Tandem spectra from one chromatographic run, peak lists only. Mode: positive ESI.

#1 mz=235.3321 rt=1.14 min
# Ion m/z	RA
117.120	0.08
119.052	0.18
131.028	0.22
133.018	0.08
139.013	0.10
144.094	0.11
144.911	0.07
147.095	0.42
149.067	0.11
151.012	0.16
157.064	0.30
159.070	0.84
161.107	0.11
164.998	0.11
173.054	0.18
175.073	0.60
176.032	0.35
179.117	0.11
185.034	0.51
189.099	0.82
191.101	1.00
193.060	0.16
201.005	0.13
202.075	0.09
203.040	0.57
205.011	0.18
207.112	0.19
217.030	0.17

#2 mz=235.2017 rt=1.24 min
# Ion m/z	RA
117.041	0.09
119.105	0.19
131.130	0.25
133.052	0.09
135.120	0.09
139.003	0.16
147.080	0.34
151.061	0.18
157.097	0.32
159.077	1.00
161.061	0.19
167.088	0.08
173.058	0.17
175.100	0.52
176.097	0.27
179.090	0.15
185.070	0.40
185.239	0.08
189.106	0.71
191.111	0.93
193.071	0.24
203.049	0.44
203.245	0.06
205.086	0.17
207.028	0.32
207.152	0.08
215.110	0.12
217.008	0.19

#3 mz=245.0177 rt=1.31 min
# Ion m/z	RA
110.991	0.09
120.054	0.77
121.024	0.10
123.008	0.12
130.915	0.11
134.991	0.07
160.991	0.12
170.960	0.05
183.053	0.07
184.178	0.06
185.084	0.18
186.171	0.98
186.959	0.08
187.169	0.05
197.022	0.08
199.058	0.04
201.040	0.09
209.245	0.24
215.112	0.27
217.081	1.00
222.834	0.08
225.112	0.22
225.985	0.08
226.212	0.16
226.900	0.10
228.147	0.06
229.022	0.06
240.904	0.07

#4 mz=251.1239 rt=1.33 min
# Ion m/z	RA
138.998	0.22
141.051	0.69
141.163	0.07
147.155	0.08
149.058	0.07
157.085	0.10
163.055	0.10
167.946	0.06
174.047	0.07
175.109	0.21
177.056	0.26
179.131	0.08
181.063	0.07
183.959	0.07
189.062	0.16
200.053	0.07
201.051	0.15
205.048	0.31
209.074	0.71
219.051	0.83
219.930	0.08
220.998	0.08
222.077	0.10
222.959	0.07
231.052	0.42
231.988	0.36
232.182	0.10
233.078	1.00

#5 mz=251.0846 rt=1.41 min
# Ion m/z	RA
111.053	0.13
135.178	0.08
139.052	0.41
141.040	0.86
145.075	0.13
147.169	0.14
155.058	0.10
157.132	0.21
173.053	0.11
175.008	0.22
177.113	0.43
190.958	0.09
203.988	0.09
205.057	0.25
206.012	0.11
207.037	0.24
209.116	0.79
217.167	0.10
218.751	0.13
218.991	0.71
219.184	0.26
221.073	0.26
231.064	0.89
232.060	0.55
233.078	1.00
234.991	0.12
235.965	0.11
236.148	0.14

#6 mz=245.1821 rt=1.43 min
# Ion m/z	RA
120.096	0.83
133.115	0.10
135.022	0.06
144.147	0.11
161.928	0.06
166.991	0.08
167.992	0.06
172.149	0.07
175.116	0.10
179.021	0.08
182.990	0.07
185.084	0.12
186.189	0.76
187.207	0.18
197.071	0.11
199.960	0.10
202.928	0.05
203.177	0.07
214.787	0.12
215.057	0.21
215.220	0.10
217.086	1.00
225.026	0.19
225.993	0.10
226.744	0.18
227.189	0.11
227.997	0.21
240.772	0.10

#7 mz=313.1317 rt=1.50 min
# Ion m/z	RA
103.046	0.36
111.144	0.59
123.137	1.00
133.031	0.71
135.043	0.44
137.147	0.71
140.898	0.30
144.980	0.40
149.146	0.21
165.022	0.26
169.021	0.42
180.053	0.22
185.209	0.38
206.179	0.55
219.180	0.21
235.959	0.30
237.143	0.42
250.769	0.37
252.086	0.23
253.902	0.74
254.110	0.39
256.104	0.38
257.292	0.66
278.115	0.41
293.225	0.42
294.335	0.49
295.185	0.77
296.007	0.83

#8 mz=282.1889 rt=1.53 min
# Ion m/z	RA
107.021	0.12
109.127	0.10
111.033	0.10
121.047	0.11
123.144	0.16
133.147	0.10
135.052	0.19
137.095	0.10
139.060	0.10
140.976	0.17
149.109	0.28
151.107	0.10
153.083	0.18
163.119	0.22
177.135	0.17
179.112	0.13
180.015	0.83
181.000	0.25
184.066	0.13
191.170	0.18
207.110	0.10
238.131	0.09
247.178	1.00
248.266	0.16
251.063	0.19
263.168	0.29
265.252	0.89
266.150	0.15

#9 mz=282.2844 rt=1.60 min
# Ion m/z	RA
109.095	0.10
111.055	0.09
121.074	0.10
137.011	0.08
149.148	0.16
151.141	0.06
163.065	0.07
165.129	0.10
167.924	0.07
169.146	0.06
177.150	0.08
179.973	0.19
181.089	0.16
194.968	0.05
198.173	0.07
235.000	0.05
239.131	0.07
245.208	0.05
246.182	0.09
247.173	1.00
248.081	0.05
248.258	0.08
251.003	0.07
254.085	0.06
254.712	0.05
263.151	0.15
264.151	0.05
265.214	0.67

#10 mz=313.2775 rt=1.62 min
# Ion m/z	RA
102.993	0.65
109.082	0.55
110.065	0.33
120.985	0.29
135.161	0.29
136.022	0.38
137.049	0.79
164.866	0.39
173.053	0.45
182.021	0.28
220.141	0.44
221.147	0.27
237.179	1.00
239.054	0.36
239.208	0.30
249.835	0.46
251.959	0.28
253.939	0.85
255.191	0.32
258.053	0.32
267.022	0.28
277.168	0.35
279.118	0.58
288.972	0.32
291.305	0.50
293.965	0.51
296.897	0.30
309.250	0.43

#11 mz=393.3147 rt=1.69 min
# Ion m/z	RA
125.022	0.11
148.982	0.17
157.007	0.10
168.021	0.12
187.085	0.15
194.963	0.18
227.140	0.13
245.070	0.11
251.104	0.14
253.105	0.16
266.020	0.16
267.084	0.28
268.158	1.00
269.138	0.45
282.178	0.12
285.922	0.18
305.205	0.11
332.938	0.14
335.193	0.26
345.837	0.11
351.776	0.32
358.041	0.15
360.127	0.20
362.147	0.10
370.867	0.12
371.121	0.13
374.175	0.14
374.959	0.44

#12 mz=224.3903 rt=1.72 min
# Ion m/z	RA
119.100	0.03
128.959	0.04
135.171	0.04
138.991	0.03
147.030	0.14
149.071	0.05
151.049	0.05
153.178	0.08
163.098	0.13
163.991	0.04
164.973	0.04
165.976	0.16
167.933	0.05
172.996	0.04
174.991	0.05
176.834	0.03
177.072	0.05
178.115	0.07
179.104	0.10
180.783	0.04
181.044	1.00
182.111	0.02
188.022	0.04
204.077	0.05
204.988	0.45
205.201	0.06
206.067	0.08
207.064	0.09

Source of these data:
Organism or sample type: Fungi
Mass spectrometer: amaZon X
Preparation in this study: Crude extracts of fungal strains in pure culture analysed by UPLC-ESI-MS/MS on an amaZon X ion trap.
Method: UPLC-ESI-MS/MS, amaZon X
Setting: root endosphere isolate
Material: crude extract of pure fungal culture
Dataset: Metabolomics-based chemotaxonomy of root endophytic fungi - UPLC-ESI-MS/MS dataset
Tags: Endophytes, Fungi
